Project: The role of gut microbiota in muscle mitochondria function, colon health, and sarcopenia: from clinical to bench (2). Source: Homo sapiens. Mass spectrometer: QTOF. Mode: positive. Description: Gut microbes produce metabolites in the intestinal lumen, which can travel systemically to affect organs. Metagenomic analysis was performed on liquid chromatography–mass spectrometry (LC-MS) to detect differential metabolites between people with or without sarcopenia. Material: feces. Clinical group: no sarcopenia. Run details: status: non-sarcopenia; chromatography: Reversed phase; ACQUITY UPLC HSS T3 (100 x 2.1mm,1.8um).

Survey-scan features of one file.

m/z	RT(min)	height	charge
283.190	6.48	2.8e2	-
589.300	6.49	4.0e2	-
348.290	6.50	1.3e3	-
591.316	6.50	1.2e3	1
313.238	6.50	2.5e2	-
320.258	6.50	1.2e3	-
367.208	6.50	3.1e2	-
281.174	6.50	3.1e2	-
227.164	6.51	2.9e2	-
107.967	6.52	3.3e2	-
318.227	6.53	2.6e2	-
362.305	6.54	7.1e2	-
241.179	6.54	4.9e2	-
302.215	6.55	4.8e2	-
263.162	6.55	5.0e2	-
444.225	6.58	7.8e2	-
295.145	6.58	6.1e2	-
343.296	6.59	3.8e2	-
544.304	6.59	3.2e2	-
486.259	6.60	4.8e2	-
318.279	6.62	6.9e2	-
175.148	6.62	6.0e2	-
448.223	6.62	4.1e2	-
423.321	6.63	1.0e3	-
445.303	6.63	8.4e2	-
193.159	6.63	7.0e2	-
422.099	6.64	1.1e3	-
95.086	6.64	7.9e2	-
211.169	6.64	5.9e2	-
109.101	6.64	4.9e2	-
107.967	6.64	4.8e2	-
279.093	6.64	3.8e2	-
313.237	6.64	3.8e2	-
240.987	6.64	3.2e2	-
353.230	6.65	7.8e2	-
81.070	6.65	5.0e2	-
611.342	6.65	4.4e2	-
367.208	6.65	3.4e2	-
130.159	6.66	3.5e2	-
254.247	6.67	8.4e2	-
158.154	6.70	7.1e2	-
223.169	6.70	5.1e2	-
157.974	6.70	3.1e2	-
625.357	6.71	5.3e2	-
305.172	6.71	4.0e2	-
450.238	6.73	8.1e2	-
283.190	6.73	3.7e2	-
256.263	6.74	3.9e2	-
349.274	6.75	4.4e2	-
435.325	6.76	4.7e2	-
453.334	6.76	3.9e2	-
130.159	6.77	4.2e2	-
511.338	6.78	1.0e3	1
316.285	6.78	5.0e2	-
371.363	6.78	4.5e2	-
301.216	6.79	5.5e2	-
359.218	6.79	4.8e2	-
319.227	6.79	4.4e2	-
275.200	6.79	3.9e2	-
325.199	6.79	3.3e2	-
369.224	6.80	3.6e2	-
267.196	6.80	3.3e2	-
529.889	6.82	4.6e2	-
409.256	6.82	2.8e2	-
504.368	6.83	5.7e2	-
283.190	6.83	3.4e2	-
272.295	6.85	8.1e2	-
97.065	6.86	3.7e2	-
109.065	6.87	4.1e2	-
157.974	6.87	3.5e2	-
291.229	6.88	1.6e3	-
225.148	6.88	4.5e2	-
347.182	6.88	3.3e2	-
333.203	6.90	9.3e2	-
319.191	6.90	1.2e3	-
277.179	6.90	8.6e2	-
359.182	6.90	7.6e2	-
335.183	6.90	7.2e2	-
325.200	6.90	2.9e2	-
267.196	6.90	2.8e2	-
351.214	6.91	9.1e2	-
316.285	6.91	5.2e2	-
655.275	6.92	1.2e3	1
221.153	6.92	3.2e2	-
328.248	6.93	9.0e2	-
95.085	6.94	3.7e2	-
346.258	6.94	9.1e2	-
410.326	6.96	9.6e2	-
255.195	6.96	3.5e2	-
229.141	6.96	3.1e2	-
311.221	6.97	6.7e2	-
299.276	6.97	3.6e2	-
360.237	6.97	3.3e2	-
272.258	6.99	7.9e2	-
364.269	6.99	4.0e2	-
283.190	6.99	3.3e2	-
545.344	6.99	2.7e2	-
286.274	6.99	2.8e2	-
353.101	7.00	8.2e2	-
416.197	7.02	3.0e2	-
293.210	7.03	1.1e3	-
289.191	7.03	6.3e2	-
347.181	7.03	3.0e2	-
422.171	7.04	4.7e2	-
312.290	7.05	6.1e2	-
287.139	7.08	4.7e2	-
470.384	7.08	4.1e2	-
458.215	7.08	4.0e2	-
357.278	7.08	3.7e2	-
511.202	7.08	3.7e2	-
655.275	7.09	8.5e2	1
591.316	7.09	2.8e2	-
189.091	7.10	1.1e3	-
445.330	7.10	4.2e2	-
130.159	7.13	3.5e2	-
407.326	7.14	1.5e3	-
447.319	7.14	8.8e2	-
180.102	7.14	8.2e2	-
617.329	7.14	7.5e2	1
253.216	7.14	6.5e2	-
817.455	7.14	2.5e2	-
451.162	7.15	4.8e2	-
310.274	7.16	4.3e2	-
277.178	7.18	2.9e2	-
89.060	7.19	3.2e2	-
286.238	7.19	3.2e2	-
591.316	7.20	4.2e2	-
447.271	7.21	2.7e2	-
803.541	7.22	7.5e2	-
373.273	7.22	5.2e2	-
409.256	7.22	2.8e2	-
519.328	7.23	4.3e2	-
411.271	7.24	5.0e2	-
380.315	7.24	3.6e2	-
275.200	7.24	3.1e2	-
403.295	7.27	4.7e2	-
443.288	7.28	1.4e3	1
421.306	7.28	6.7e2	-
282.278	7.29	6.6e2	-
258.279	7.29	4.2e2	-
305.173	7.29	2.9e2	-
376.320	7.30	7.2e2	-
80.948	7.30	3.3e2	-
390.357	7.31	1.1e3	-
369.347	7.31	8.1e2	-
475.303	7.31	6.7e2	-
349.198	7.31	4.6e2	-
369.224	7.32	3.7e2	-
223.169	7.32	3.3e2	-
288.290	7.33	1.2e3	-
281.138	7.34	3.3e2	-
453.167	7.34	8.7e2	-
119.085	7.34	8.5e2	-
513.318	7.34	7.5e2	-
714.491	7.34	4.7e2	-
432.238	7.35	1.2e3	1
460.269	7.35	2.6e2	-
262.981	7.36	6.2e2	-
240.987	7.36	3.1e2	-
104.993	7.39	6.6e2	-
107.967	7.39	3.9e2	-
545.311	7.39	3.8e2	-
408.119	7.39	8.9e2	-
299.258	7.39	4.6e2	-
339.250	7.39	4.3e2	-
421.306	7.40	1.1e3	-
403.295	7.40	9.5e2	-
338.967	7.40	6.1e2	-
327.007	7.42	3.5e2	-
329.005	7.42	3.3e2	-
308.125	7.43	7.1e2	-
348.290	7.43	5.1e2	-
337.235	7.43	3.9e2	-
279.232	7.44	3.4e2	-
596.351	7.44	2.6e2	-
519.328	7.44	5.2e2	-
807.571	7.45	5.8e2	-
535.323	7.45	3.3e2	-
294.280	7.46	7.7e2	-
415.281	7.46	5.5e2	-
517.313	7.46	4.0e2	-
285.242	7.47	4.6e2	-
369.261	7.48	3.6e2	-
297.242	7.48	5.0e2	-
223.169	7.48	4.3e2	-
321.240	7.48	3.6e2	-
581.237	7.49	5.2e2	-
355.117	7.50	4.1e2	-
291.194	7.51	8.6e2	-
453.346	7.51	5.4e2	-
251.201	7.52	6.3e2	-
269.212	7.53	1.1e3	-
649.354	7.53	6.2e2	-
517.349	7.53	4.6e2	-
595.348	7.53	1.5e3	1
95.085	7.53	3.5e2	-
375.289	7.54	4.5e2	-
252.268	7.54	4.0e2	-
451.304	7.56	2.9e2	-
421.317	7.57	8.9e2	-
473.286	7.57	6.3e2	-
407.301	7.57	4.0e2	-
768.536	7.58	9.0e2	-
474.227	7.58	5.9e2	-
337.235	7.62	4.1e2	-
311.221	7.62	3.5e2	-
517.311	7.63	3.0e2	-
426.261	7.64	1.3e3	-
690.565	7.64	7.9e2	1
448.243	7.64	4.1e2	-
408.311	7.65	1.3e3	-
498.244	7.65	1.1e3	-
882.500	7.65	5.3e2	-
449.334	7.65	4.8e2	-
861.498	7.65	4.2e2	-
309.258	7.66	9.3e2	-
337.250	7.66	4.1e2	-
319.224	7.68	2.5e2	-
545.312	7.68	6.0e2	-
827.468	7.69	1.0e3	-
107.086	7.72	9.0e2	-
295.117	7.72	7.2e2	-
91.055	7.73	1.6e3	-
846.439	7.73	1.1e3	1
473.264	7.73	9.2e2	1
397.201	7.73	5.3e2	-
867.368	7.73	4.9e2	-
460.269	7.73	1.6e3	1
446.254	7.73	8.3e2	-
77.039	7.73	3.7e2	-
147.064	7.73	2.8e2	-
569.307	7.77	3.2e2	-
251.200	7.78	6.8e2	-
406.295	7.79	9.3e2	-
411.250	7.79	8.8e2	-
466.352	7.79	4.6e2	-
389.268	7.79	3.9e2	-
301.238	7.79	3.8e2	-
180.978	7.80	1.6e3	-
295.226	7.80	8.5e2	-
335.219	7.80	8.3e2	-
338.968	7.80	5.6e2	-
314.268	7.80	4.6e2	-
328.248	7.80	4.6e2	-
435.322	7.80	3.4e2	-
440.276	7.80	3.1e2	-
519.328	7.80	3.0e2	-
81.070	7.80	3.0e2	-
311.221	7.81	4.0e2	-
300.326	7.81	3.8e2	-
346.259	7.83	4.0e2	-
80.948	7.83	3.1e2	-
353.201	7.83	6.6e2	-
279.232	7.83	3.8e2	-
495.344	7.84	4.8e2	-
694.140	7.86	2.3e2	-
459.346	7.89	7.7e2	-
240.987	7.89	3.1e2	-
517.386	7.91	5.2e2	-
209.154	7.93	1.1e3	-
119.085	7.94	8.5e2	-
453.167	7.95	7.6e2	-
328.248	7.97	4.2e2	-
529.889	7.98	4.6e2	-
462.258	7.98	8.5e2	-
526.430	8.00	2.6e2	-
511.339	8.01	6.7e2	-
346.258	8.01	4.2e2	-
309.205	8.03	6.1e2	-
361.234	8.03	3.7e2	-
107.967	8.05	4.8e2	-
158.997	8.06	3.8e2	-
314.175	8.08	5.3e2	-
119.085	8.09	8.0e2	-
453.167	8.09	6.5e2	-
312.159	8.10	1.5e3	1
432.238	8.10	1.4e3	-
228.129	8.10	4.8e2	-
311.221	8.10	4.2e2	-
457.292	8.10	3.9e2	-
301.293	8.10	3.0e2	-
240.987	8.10	2.6e2	-
531.328	8.11	4.6e2	-
81.070	8.11	3.9e2	-
409.341	8.12	5.8e2	-
94.041	8.12	5.0e2	-
517.349	8.12	7.2e2	-
262.981	8.12	6.7e2	-
321.240	8.12	6.2e2	-
349.199	8.12	4.6e2	-
515.334	8.12	3.1e2	-
501.316	8.12	3.0e2	-
281.247	8.14	1.1e3	-
473.325	8.14	2.9e2	-
341.352	8.15	4.2e2	-
595.348	8.15	4.1e2	-
261.220	8.15	3.7e2	-
462.259	8.16	1.5e3	1
457.333	8.16	3.2e2	-
396.274	8.17	1.0e3	-
130.159	8.17	4.0e2	-
104.993	8.17	8.2e2	-
418.256	8.17	7.9e2	-
157.974	8.19	5.5e2	-
332.279	8.20	3.5e2	-
319.224	8.23	1.1e3	-
337.235	8.24	1.1e3	-
314.269	8.24	7.2e2	-
297.242	8.25	1.3e3	1
441.335	8.25	4.5e2	-
515.333	8.25	4.0e2	-
443.350	8.25	3.9e2	-
501.318	8.25	3.2e2	-
279.232	8.26	8.8e2	-
418.389	8.26	4.9e2	-
473.239	8.27	8.8e2	-
459.345	8.27	5.3e2	-
829.552	8.27	3.8e2	-
929.478	8.28	8.3e2	1
519.328	8.28	2.4e2	-
490.246	8.29	3.6e2	-
945.452	8.29	3.1e2	-
410.326	8.30	1.3e3	1
339.267	8.30	1.0e3	-
375.289	8.30	9.3e2	-
478.292	8.31	3.8e2	-
436.281	8.32	4.3e2	-
783.574	8.33	1.0e3	1
373.274	8.34	7.2e2	-
355.262	8.34	5.1e2	-
547.359	8.34	4.7e2	-
709.559	8.34	3.3e2	-
309.205	8.35	5.1e2	-
476.306	8.36	1.3e3	-
898.679	8.36	9.8e2	-
897.675	8.36	9.2e2	-
477.313	8.36	6.8e2	-
349.198	8.36	5.3e2	-
312.159	8.37	5.6e2	-
281.247	8.37	1.1e3	-
520.338	8.37	4.5e2	-
501.318	8.37	3.4e2	-
521.343	8.37	2.9e2	-
314.269	8.40	8.1e2	-
351.252	8.40	7.3e2	-
441.335	8.40	6.4e2	-
316.191	8.40	6.2e2	-
391.245	8.40	5.7e2	-
328.248	8.40	3.0e2	-
251.201	8.41	4.4e2	-
311.222	8.42	3.7e2	-
511.317	8.42	3.3e2	-
157.018	8.42	6.4e2	-
289.142	8.42	3.1e2	-
346.257	8.42	3.0e2	-
180.978	8.43	1.1e3	-
338.968	8.43	3.9e2	-
393.261	8.45	3.8e2	-
517.348	8.46	5.7e2	-
205.143	8.47	7.5e2	-
385.342	8.47	4.9e2	-
335.219	8.47	4.0e2	-
515.333	8.47	1.2e3	-
356.352	8.47	8.7e2	-
457.331	8.47	7.5e2	-
142.976	8.47	5.7e2	-
475.341	8.48	8.0e2	-
459.346	8.48	5.8e2	-
918.698	8.49	7.8e2	-
473.324	8.49	7.2e2	-
157.974	8.49	5.6e2	-
454.292	8.49	5.5e2	-
425.287	8.49	3.8e2	-
392.253	8.50	7.4e2	-
415.320	8.50	5.6e2	-
531.328	8.51	3.4e2	-
89.060	8.51	2.5e2	-
401.288	8.52	3.8e2	-
229.141	8.52	3.2e2	-
119.086	8.52	3.0e2	-
415.211	8.52	1.5e3	1
437.193	8.52	1.0e3	-
101.950	8.53	9.7e2	-
262.981	8.55	5.6e2	-
391.245	8.56	7.5e2	-
555.259	8.56	7.3e2	-
351.253	8.56	6.8e2	-
228.129	8.57	5.1e2	-
302.284	8.57	3.2e2	-
256.964	8.58	9.6e2	-
347.219	8.58	4.8e2	-
124.024	8.59	7.9e2	-
325.237	8.59	6.4e2	-
351.214	8.59	3.8e2	-
298.246	8.59	3.7e2	-
307.226	8.59	3.2e2	-
516.337	8.60	3.4e2	-
140.002	8.61	1.6e3	-
337.235	8.61	7.9e2	-
383.331	8.61	3.0e2	-
